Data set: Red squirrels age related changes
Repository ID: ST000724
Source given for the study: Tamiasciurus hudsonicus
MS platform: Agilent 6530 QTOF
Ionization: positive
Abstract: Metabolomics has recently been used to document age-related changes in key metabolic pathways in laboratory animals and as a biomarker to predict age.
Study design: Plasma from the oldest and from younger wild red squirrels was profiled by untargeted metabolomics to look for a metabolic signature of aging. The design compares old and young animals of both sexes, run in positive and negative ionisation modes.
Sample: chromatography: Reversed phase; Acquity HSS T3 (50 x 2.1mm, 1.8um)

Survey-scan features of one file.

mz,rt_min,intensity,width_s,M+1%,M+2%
596.007,12.66,3.9e4,6,104,-
723.027,12.84,6.4e4,5,138,-
718.866,13.00,5.7e4,5,81,-
605.832,13.04,4.2e4,5,66,-
259.095,13.23,1.2e5,6,13,4
254.140,13.23,6.0e4,6,15,-
219.102,13.23,5.1e4,5,14,2
245.116,13.25,6.7e4,5,14,2
240.160,13.25,6.4e4,6,15,2
631.010,13.65,7.8e4,5,104,-
225.110,13.92,3.1e4,5,12,-
363.218,14.04,4.4e4,5,25,6
314.231,14.15,4.9e4,5,19,3
213.147,14.81,3.4e4,7,-,-
273.110,15.37,4.2e4,5,15,-
268.155,15.37,2.6e4,5,17,3
158.154,15.44,2.5e4,5,12,-
585.272,15.48,9.3e4,5,38,8
316.249,15.51,1.0e5,5,19,3
259.131,15.51,2.6e4,5,18,3
254.176,15.51,2.5e4,5,-,-
345.137,15.56,3.0e4,5,22,33
179.107,15.71,5.2e4,6,12,2
352.043,15.77,3.9e4,5,19,12
263.090,15.89,8.7e4,5,12,2
223.097,15.89,7.8e4,5,-,-
231.102,15.95,8.7e4,5,15,2
253.084,15.95,4.6e4,5,14,-
266.173,16.01,4.2e4,5,13,2
244.191,16.01,3.0e4,5,12,-
265.085,16.03,7.3e4,6,16,2
167.086,16.03,7.3e4,5,15,2
228.197,16.31,2.5e4,6,16,-
282.205,16.31,2.5e4,6,17,3
271.095,16.36,1.1e5,5,14,2
349.200,16.36,4.7e4,5,20,-
249.113,16.36,2.9e4,5,17,-
167.034,16.36,4.9e4,5,9,2
149.023,16.36,2.6e4,5,10,-
349.200,16.59,1.3e5,6,19,5
349.199,16.75,8.2e4,5,19,5
141.959,17.05,4.0e4,601,-,-
195.103,17.54,2.8e5,5,11,2
167.070,17.54,3.3e4,5,10,-
353.231,17.71,7.1e4,5,20,3
458.218,17.77,2.6e4,5,28,6
436.236,17.77,2.6e4,5,28,5
353.231,17.87,1.1e5,4,18,3
331.249,17.87,3.2e4,5,20,-
230.249,17.87,2.9e4,5,17,-
308.127,17.96,3.3e4,6,21,3
286.145,17.97,1.8e5,6,18,2
368.280,18.05,2.7e4,4,25,-
344.280,18.12,4.2e4,5,20,-
239.162,18.15,3.8e4,5,15,-
353.231,18.22,3.2e4,5,21,-
337.106,18.32,3.1e5,5,19,2
149.060,18.32,4.2e4,5,11,-
633.256,18.50,4.7e4,5,36,10
437.195,18.59,8.2e4,5,27,5
415.213,18.59,3.9e4,5,26,6
302.216,18.59,3.3e4,5,21,7
583.255,18.75,5.4e4,5,35,7
291.121,18.88,9.7e4,5,15,-
251.129,18.88,8.8e4,5,15,-
287.126,18.94,5.9e4,5,17,-
167.033,18.95,2.5e4,4,8,-
353.231,19.00,1.6e5,7,19,5
331.249,19.01,3.2e4,7,22,-
249.183,19.02,2.7e4,5,16,-
466.317,19.12,3.1e4,5,30,7
370.296,19.17,4.3e4,5,24,4
125.987,19.45,8.8e4,601,-,-
445.332,19.69,6.8e4,5,32,6
503.335,19.69,4.8e4,5,30,7
359.220,19.70,3.0e4,6,20,-
331.189,19.77,3.5e4,5,20,-
349.061,19.86,2.9e4,5,21,3
616.252,19.89,3.4e4,5,52,16
536.336,19.99,3.1e4,4,30,7
301.144,20.00,1.2e5,5,19,3
167.034,20.00,3.7e4,5,10,-
279.160,20.00,2.9e4,4,18,-
781.487,20.02,3.5e4,4,49,14
481.354,20.03,5.0e5,5,30,6
503.335,20.03,2.0e5,5,29,6
983.678,20.03,1.3e5,4,63,22
565.305,20.03,2.4e4,6,36,9
84.960,20.13,3.3e4,531,-,-
895.391,20.20,3.2e4,9,51,-
601.283,20.21,2.8e5,8,35,8
611.236,20.21,3.8e4,8,36,42
623.263,20.21,3.7e4,9,36,10
901.409,20.21,2.9e4,8,57,19
873.413,20.22,3.8e5,7,54,16
579.505,20.22,2.2e5,6,-,-
889.383,20.22,1.3e5,7,46,42
888.377,20.22,7.9e4,7,-,-
576.292,20.22,6.7e4,7,73,-
610.230,20.22,3.1e4,8,-,-
859.426,20.22,2.7e4,7,49,17
167.047,20.23,3.8e6,4,9,1
279.174,20.23,3.4e6,3,19,2
301.155,20.23,2.7e6,5,19,2
579.302,20.23,2.7e6,7,37,9
149.037,20.23,2.7e6,4,9,1
71.097,20.23,1.9e5,5,6,-
113.145,20.23,1.8e5,4,9,-
57.080,20.23,7.2e4,5,6,-
879.428,20.23,5.3e4,8,53,22
629.339,20.32,4.2e4,8,35,10
295.228,20.33,1.1e5,5,20,3
635.355,20.33,3.4e4,5,35,11
335.221,20.34,8.9e5,5,19,3
313.239,20.34,7.6e4,5,21,5
330.266,20.34,7.0e4,5,21,4
277.218,20.34,4.7e4,4,19,-
531.222,20.34,3.9e4,5,28,8
463.234,20.34,3.4e4,5,31,6
305.137,20.41,4.4e4,4,16,-
141.959,20.41,2.8e4,10,-,-
84.961,20.44,3.0e4,10,-,-
141.959,20.62,3.0e4,43,-,-
365.137,20.63,6.7e4,8,21,4
300.290,20.72,5.2e4,4,25,3
84.960,20.73,3.4e4,96,2,-
301.142,20.81,1.2e5,5,16,2
279.161,20.81,2.9e4,5,19,-
125.987,20.83,8.9e4,58,-,-
450.322,20.88,5.5e4,4,30,5
472.304,20.88,2.8e4,5,30,-
335.127,20.88,4.7e4,4,19,3
301.142,20.96,1.0e5,5,17,-
279.160,20.96,2.5e4,5,20,-
373.235,20.98,3.2e4,6,26,5
317.209,21.12,4.4e4,5,20,-
277.216,21.12,2.6e4,5,19,-
424.343,21.15,7.8e4,4,26,5
373.235,21.17,2.7e4,4,29,-
339.252,21.29,8.6e4,4,19,-
373.237,21.29,3.4e4,4,23,-
341.210,21.34,3.0e4,5,23,-
400.343,21.40,7.7e4,4,26,-
468.309,21.41,3.2e4,4,25,6
295.225,21.53,3.9e4,4,18,-
317.209,21.54,8.5e4,4,20,-
398.363,21.54,2.9e4,4,28,7
426.359,21.58,1.0e5,4,29,5
319.225,21.59,8.7e5,4,19,2
279.233,21.59,6.6e5,4,19,2
335.196,21.59,3.4e4,2,19,-
468.310,21.64,2.3e5,4,25,5
490.292,21.64,1.3e5,4,26,5
315.158,21.64,3.3e4,3,19,-
341.210,21.69,4.5e4,3,22,-
335.221,21.71,6.1e4,4,20,-
357.280,21.71,4.7e4,3,28,9
494.326,21.73,3.4e4,4,27,9
349.237,21.73,5.5e4,4,21,8
309.204,21.79,2.1e5,3,16,3
327.233,21.79,3.4e4,11,25,8
199.168,21.79,2.6e4,3,13,-
367.226,21.80,9.4e4,10,-,-
518.325,21.81,6.5e4,6,29,8
357.279,21.81,5.7e4,3,27,-
415.283,21.81,4.3e4,2,25,6
540.308,21.81,3.6e4,6,33,-
343.226,21.83,3.5e5,6,21,3
304.237,21.83,3.6e4,7,-,-
542.326,21.83,1.1e5,3,31,7
564.308,21.83,6.5e4,4,30,5
380.257,21.83,5.5e4,4,21,4
400.380,21.85,2.7e4,4,27,6
473.253,21.85,2.7e4,4,28,-
321.241,21.88,3.1e4,9,-,-
428.374,21.89,3.0e4,3,28,-
494.325,21.90,3.0e5,4,26,5
516.307,21.90,1.9e5,4,27,-
266.640,21.90,2.9e4,4,31,-
303.233,21.94,2.5e5,3,20,-
345.240,21.94,1.2e5,5,21,4
285.221,21.94,2.8e4,3,23,-
477.319,21.94,2.4e4,3,32,-
305.247,21.95,6.2e4,7,21,-
369.241,21.96,8.7e4,4,24,5
431.316,21.96,4.4e4,3,30,-
329.248,21.97,2.9e4,5,23,-
319.225,21.98,3.4e4,4,22,-
520.341,22.01,7.8e5,4,29,5
542.323,22.01,3.4e5,3,28,-
279.647,22.01,6.2e4,4,29,-
544.341,22.03,2.7e5,4,31,6
482.326,22.03,1.3e5,4,27,5
291.648,22.03,2.4e4,4,33,-
566.324,22.04,1.2e5,4,30,-
504.308,22.04,6.7e4,4,28,-
568.339,22.04,4.1e4,4,32,-
478.294,22.04,3.7e4,3,27,-
502.295,22.06,5.7e4,3,-,-
429.319,22.09,8.5e4,4,24,-
